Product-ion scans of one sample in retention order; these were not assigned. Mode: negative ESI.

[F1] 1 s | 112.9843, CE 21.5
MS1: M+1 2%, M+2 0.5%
faint at m/z 112.9843.
intense at m/z 68.9943.

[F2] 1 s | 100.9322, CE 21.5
faint at m/z 69.9470.
intense at m/z 100.9321.

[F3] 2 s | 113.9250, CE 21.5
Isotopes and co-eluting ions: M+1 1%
faint at m/z 68.9942,69.9976.
moderate at m/z 97.9299.
intense at m/z 113.9249.

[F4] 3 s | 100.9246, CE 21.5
faint at m/z 83.9293.
intense at m/z 100.9246.

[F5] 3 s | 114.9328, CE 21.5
faint at m/z 68.9942,97.9299.
intense at m/z 99.9243,114.9327.

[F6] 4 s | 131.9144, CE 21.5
faint at m/z 100.9323.
moderate at m/z 99.9243.
intense at m/z 115.9194.

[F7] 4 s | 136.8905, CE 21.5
faint at m/z 93.0332,99.9242,100.9247.
intense at m/z 136.8905.

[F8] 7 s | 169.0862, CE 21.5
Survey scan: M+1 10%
faint at m/z 71.0487,97.0645,109.0432,125.0595,159.0346.
intense at m/z 125.0959,134.8934,169.0860.

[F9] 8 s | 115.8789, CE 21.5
faint at m/z 115.8809.
moderate at m/z 70.0212.
intense at m/z 99.9244.

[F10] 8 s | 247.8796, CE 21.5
faint at m/z 63.9718,71.0328,77.1005,118.9815,173.0813.
moderate at m/z 118.9224,134.8932.
intense at m/z 212.9105.

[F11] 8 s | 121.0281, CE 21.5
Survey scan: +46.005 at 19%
faint at m/z 65.9967,74.0939,94.0283,100.9245.
intense at m/z 121.0282.

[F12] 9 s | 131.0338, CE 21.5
faint at m/z 61.0619,85.0643.
moderate at m/z 87.0437,131.0338.
intense at m/z 99.9243,113.9249.

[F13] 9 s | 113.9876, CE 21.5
faint at m/z 50.9918,52.9847.
moderate at m/z 113.9877.
intense at m/z 68.9943,69.9976,97.9299.

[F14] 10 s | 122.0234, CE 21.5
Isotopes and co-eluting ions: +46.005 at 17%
faint at m/z 58.6733,60.4161,79.3870,85.4043,113.5546.
moderate at m/z 71.1336,71.1378,71.1410.
intense at m/z 94.0284,122.0236.

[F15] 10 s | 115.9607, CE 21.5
faint at m/z 115.9601.
moderate at m/z 70.4638.
intense at m/z 99.9243.

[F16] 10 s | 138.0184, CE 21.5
faint at m/z 58.9568,85.0201,99.9247,105.8946,108.0204.
moderate at m/z 111.0074.
intense at m/z 138.0183.

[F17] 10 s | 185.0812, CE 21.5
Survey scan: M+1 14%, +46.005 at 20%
faint at m/z 61.0386,75.9606,116.9274,117.9273,138.8886,167.0707.
moderate at m/z 99.9244,123.0803,125.0958,156.8939.
intense at m/z 141.0909,185.0811.

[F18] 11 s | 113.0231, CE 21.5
intense at m/z 68.9942.

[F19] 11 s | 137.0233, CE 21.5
moderate at m/z 99.9243,129.0473.
intense at m/z 93.0330,137.0231.

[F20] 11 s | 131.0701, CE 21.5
faint at m/z 59.0123,85.0284,98.9377,113.0231.
moderate at m/z 85.0644,87.0439,131.0702.
intense at m/z 99.9244,113.9249.

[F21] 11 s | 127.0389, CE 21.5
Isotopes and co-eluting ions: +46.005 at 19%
moderate at m/z 51.9308,99.0075.
intense at m/z 83.0486,127.0389.

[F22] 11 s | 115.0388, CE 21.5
faint at m/z 68.9942,97.9298.
intense at m/z 99.9243.

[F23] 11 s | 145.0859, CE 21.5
faint at m/z 83.0487,99.9244,101.9323,116.9194,116.9272.
intense at m/z 100.9322,115.9194.

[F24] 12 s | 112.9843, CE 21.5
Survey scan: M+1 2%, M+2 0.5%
faint at m/z 112.9842.
intense at m/z 68.9942.

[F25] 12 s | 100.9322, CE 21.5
faint at m/z 101.0226.
intense at m/z 99.9243,100.9246,100.9322.

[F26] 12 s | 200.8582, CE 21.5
faint at m/z 99.9243.
intense at m/z 200.8587.

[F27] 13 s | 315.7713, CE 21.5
faint at m/z 55.5646,58.2865,70.8150,75.1971,135.5149,142.5227,149.1625,162.9930.
moderate at m/z 70.8112.
intense at m/z 283.7814.

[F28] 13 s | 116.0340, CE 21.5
faint at m/z 100.9246.
intense at m/z 99.9244.

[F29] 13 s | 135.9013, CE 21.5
moderate at m/z 50.3508,71.1397,75.8452,85.7530.
intense at m/z 71.1316,71.1364,99.9244.

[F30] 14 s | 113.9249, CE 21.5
faint at m/z 70.0283,104.0487.
moderate at m/z 68.9943,69.9976,97.9299.
intense at m/z 113.9249.

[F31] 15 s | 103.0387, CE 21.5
faint at m/z 52.9463,59.0122,94.9313.
moderate at m/z 57.0330,99.9242.
intense at m/z 100.9245,103.0389.

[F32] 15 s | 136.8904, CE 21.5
faint at m/z 93.0331,98.0732,99.9241.
intense at m/z 136.8905.

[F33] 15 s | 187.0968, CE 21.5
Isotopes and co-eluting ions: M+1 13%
faint at m/z 59.0124,97.9295,99.9243,103.0323,113.9248,115.9198,116.9269,126.0994,143.0700,143.8977,159.8925,182.1616.
intense at m/z 125.0959,187.0969.

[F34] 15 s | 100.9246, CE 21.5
faint at m/z 100.8997,100.9673,101.0228.
intense at m/z 99.9243,100.9246,100.9322.

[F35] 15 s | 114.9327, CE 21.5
faint at m/z 68.9942,97.9299.
intense at m/z 99.9243,114.9327.

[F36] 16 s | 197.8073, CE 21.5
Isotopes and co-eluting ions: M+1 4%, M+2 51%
faint at m/z 60.9601,110.9414,160.8409,176.0540,193.1387.
moderate at m/z 162.8383.
intense at m/z 197.8073.

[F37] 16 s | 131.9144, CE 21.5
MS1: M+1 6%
faint at m/z 99.9243,100.9322.
intense at m/z 115.9194.

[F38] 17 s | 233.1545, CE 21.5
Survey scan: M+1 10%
faint at m/z 86.0982,129.0182,159.0662,171.9213,188.9421,197.8566,223.7511.
intense at m/z 233.1544.

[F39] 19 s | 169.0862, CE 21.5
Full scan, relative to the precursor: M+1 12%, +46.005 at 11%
faint at m/z 70.9117,71.0487,76.9210,112.9339,123.0805,134.8647.
moderate at m/z 70.9074,125.0596.
intense at m/z 125.0959,134.8935,169.0860.

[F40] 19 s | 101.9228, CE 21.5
intense at m/z 99.9244,101.9226.

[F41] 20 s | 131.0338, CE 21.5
faint at m/z 51.9046,98.9379,113.0226.
moderate at m/z 85.0642,131.0337.
intense at m/z 87.0437,99.9244,113.9249.

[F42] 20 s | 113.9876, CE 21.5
faint at m/z 53.9958,69.0420.
moderate at m/z 113.9875.
intense at m/z 68.9942,69.9976,97.9299.

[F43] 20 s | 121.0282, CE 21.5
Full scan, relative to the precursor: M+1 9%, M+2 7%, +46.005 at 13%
faint at m/z 94.0282.
intense at m/z 121.0282.

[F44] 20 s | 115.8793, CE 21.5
faint at m/z 115.8782.
moderate at m/z 70.7981.
intense at m/z 99.9243.

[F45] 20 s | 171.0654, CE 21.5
faint at m/z 99.9242,111.0800,141.0067,158.9188.
moderate at m/z 115.9193,127.1114,134.8934,135.8939,136.8908.
intense at m/z 127.0752,171.0656.

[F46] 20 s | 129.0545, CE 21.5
moderate at m/z 61.0911,63.0951,84.9376,97.0851,101.0231,121.0920.
intense at m/z 84.9837,85.0279,99.9242,129.0545.

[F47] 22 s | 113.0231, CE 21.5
intense at m/z 68.9942.

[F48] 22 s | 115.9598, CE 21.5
faint at m/z 70.4001.
intense at m/z 99.9243.

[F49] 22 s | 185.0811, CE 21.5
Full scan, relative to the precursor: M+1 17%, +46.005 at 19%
faint at m/z 53.9763,84.9619.
moderate at m/z 99.9243,123.0799,125.0958,140.8990,156.8937.
intense at m/z 141.0909,185.0810.

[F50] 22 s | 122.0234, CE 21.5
faint at m/z 53.8032,56.1875,61.5804,61.7086,66.1515.
moderate at m/z 70.5391.
intense at m/z 70.5349,94.0284,122.0233.

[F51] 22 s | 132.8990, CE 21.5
faint at m/z 100.9322,116.9195,132.8993.
intense at m/z 115.9194.

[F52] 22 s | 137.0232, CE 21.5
moderate at m/z 81.1105,99.9242.
intense at m/z 93.0331,137.0234.

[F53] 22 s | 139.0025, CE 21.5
intense at m/z 111.0074,139.0026.

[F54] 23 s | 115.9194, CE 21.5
moderate at m/z 99.9244.
intense at m/z 115.9193.

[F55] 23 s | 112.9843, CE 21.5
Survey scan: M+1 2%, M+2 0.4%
faint at m/z 112.9842.
intense at m/z 68.9942.

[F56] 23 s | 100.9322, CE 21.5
faint at m/z 83.9294.
intense at m/z 100.9322.

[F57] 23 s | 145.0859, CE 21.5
faint at m/z 83.0487,99.9244,101.0594,101.9323,116.9195,116.9272.
intense at m/z 100.9322,115.9193.

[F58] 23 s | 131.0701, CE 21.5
faint at m/z 57.9930,63.9380.
moderate at m/z 85.0646,131.0701.
intense at m/z 87.0435,99.9243,113.9249.

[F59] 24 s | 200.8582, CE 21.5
faint at m/z 99.9243.
intense at m/z 200.8586.

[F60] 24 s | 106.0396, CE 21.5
moderate at m/z 50.8300,54.1668,58.1331.
intense at m/z 70.8752,106.0396.

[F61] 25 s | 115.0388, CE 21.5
faint at m/z 68.9941,97.9299.
intense at m/z 99.9243.

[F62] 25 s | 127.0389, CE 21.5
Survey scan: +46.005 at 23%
intense at m/z 83.0486,92.0336,127.0385.

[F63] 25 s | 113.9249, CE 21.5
faint at m/z 106.1122.
moderate at m/z 68.9943,69.9976,97.9299.
intense at m/z 113.9249.

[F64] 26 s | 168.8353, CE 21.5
faint at m/z 59.9547,71.0487,97.0644,122.9892,125.0596.
moderate at m/z 134.8933.
intense at m/z 125.0958,168.8353.

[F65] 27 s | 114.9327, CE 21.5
faint at m/z 68.9943.
moderate at m/z 97.9298.
intense at m/z 99.9243,114.9327.

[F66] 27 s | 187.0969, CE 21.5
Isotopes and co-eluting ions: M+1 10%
faint at m/z 99.9244,113.9248,115.9197,126.0992,142.8969,143.1066,143.8973,158.8915,159.8925,169.0862.
intense at m/z 125.0959,187.0968.

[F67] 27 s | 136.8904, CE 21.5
faint at m/z 53.9138,70.0251,93.0332,99.9246,100.9242.
intense at m/z 136.8905.

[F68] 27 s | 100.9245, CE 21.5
faint at m/z 100.9029,100.9648.
intense at m/z 99.9244,100.9246,100.9322.

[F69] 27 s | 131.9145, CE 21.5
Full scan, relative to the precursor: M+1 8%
faint at m/z 99.9244,100.9322.
intense at m/z 115.9194.

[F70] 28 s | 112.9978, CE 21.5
intense at m/z 68.9942.

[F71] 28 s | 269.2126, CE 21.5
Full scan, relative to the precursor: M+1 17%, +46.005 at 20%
faint at m/z 269.1411,269.1808,269.2462.
intense at m/z 269.2122.

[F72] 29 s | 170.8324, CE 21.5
faint at m/z 83.0486,83.9501,99.0801,109.0645,127.1115,134.8936,135.8934,136.8896,153.0529.
intense at m/z 127.0751,170.8323.

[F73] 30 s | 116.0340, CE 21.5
faint at m/z 100.9245.
intense at m/z 99.9243.

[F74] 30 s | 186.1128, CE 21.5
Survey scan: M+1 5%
faint at m/z 128.1237,139.8883,142.0933,169.0858.
intense at m/z 125.0959,186.1127.

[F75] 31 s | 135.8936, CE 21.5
faint at m/z 71.1042,93.0331.
moderate at m/z 99.9243.
intense at m/z 135.8935.

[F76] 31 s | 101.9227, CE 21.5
faint at m/z 83.9294.
intense at m/z 99.9243,101.9227.

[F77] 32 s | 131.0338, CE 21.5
moderate at m/z 85.0643,131.0336.
intense at m/z 87.0437,99.9244,113.9249.

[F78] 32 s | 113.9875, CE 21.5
moderate at m/z 113.9875.
intense at m/z 68.9942,69.9976,97.9298.

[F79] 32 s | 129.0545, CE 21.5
moderate at m/z 84.9374,92.0353,101.0233,129.0540.
intense at m/z 84.9835,85.0280,99.9244.

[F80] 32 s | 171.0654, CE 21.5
faint at m/z 109.0649,109.0720,111.0795,113.9249,114.9326,127.1114,135.8938.
moderate at m/z 97.9302,134.8931,136.8904,171.0649.
intense at m/z 127.0751.

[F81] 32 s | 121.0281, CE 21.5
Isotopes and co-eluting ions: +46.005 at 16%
faint at m/z 62.8869,94.0284.
intense at m/z 121.0282.

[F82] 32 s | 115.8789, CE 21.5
faint at m/z 115.8812.
intense at m/z 99.9243.

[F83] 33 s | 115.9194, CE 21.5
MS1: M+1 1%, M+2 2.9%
moderate at m/z 99.9243.
intense at m/z 115.9194.

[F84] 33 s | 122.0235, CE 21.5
faint at m/z 65.7580,115.3059.
moderate at m/z 70.5977.
intense at m/z 70.5936,94.0286,122.0235.

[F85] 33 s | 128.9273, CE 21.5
intense at m/z 84.9839,85.0280,99.9243,101.0232.

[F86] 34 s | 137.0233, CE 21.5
moderate at m/z 53.9296,78.8909,93.0442.
intense at m/z 93.0331,137.0233.

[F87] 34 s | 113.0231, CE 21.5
intense at m/z 68.9942.

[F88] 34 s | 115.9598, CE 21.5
faint at m/z 115.9582.
intense at m/z 99.9243.

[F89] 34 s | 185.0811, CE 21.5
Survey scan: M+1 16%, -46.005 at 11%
faint at m/z 81.0466,116.9279,140.8656.
moderate at m/z 71.0233,99.9245,123.0801,125.0958,140.8988,156.8935.
intense at m/z 141.0909,185.0811.

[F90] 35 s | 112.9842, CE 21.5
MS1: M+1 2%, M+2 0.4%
faint at m/z 112.9842.
intense at m/z 68.9942.

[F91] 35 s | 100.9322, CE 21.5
faint at m/z 100.9016.
intense at m/z 99.9243,100.9246,100.9321.

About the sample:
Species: Solanum lycopersicum
Acquired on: Thermo Q Exactive Plus Orbitrap
Strain: Moneymaker
Method: C30 reversed phase, negative mode
Material: roots
Extract: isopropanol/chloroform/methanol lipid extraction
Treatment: control (no waterlogging)
Run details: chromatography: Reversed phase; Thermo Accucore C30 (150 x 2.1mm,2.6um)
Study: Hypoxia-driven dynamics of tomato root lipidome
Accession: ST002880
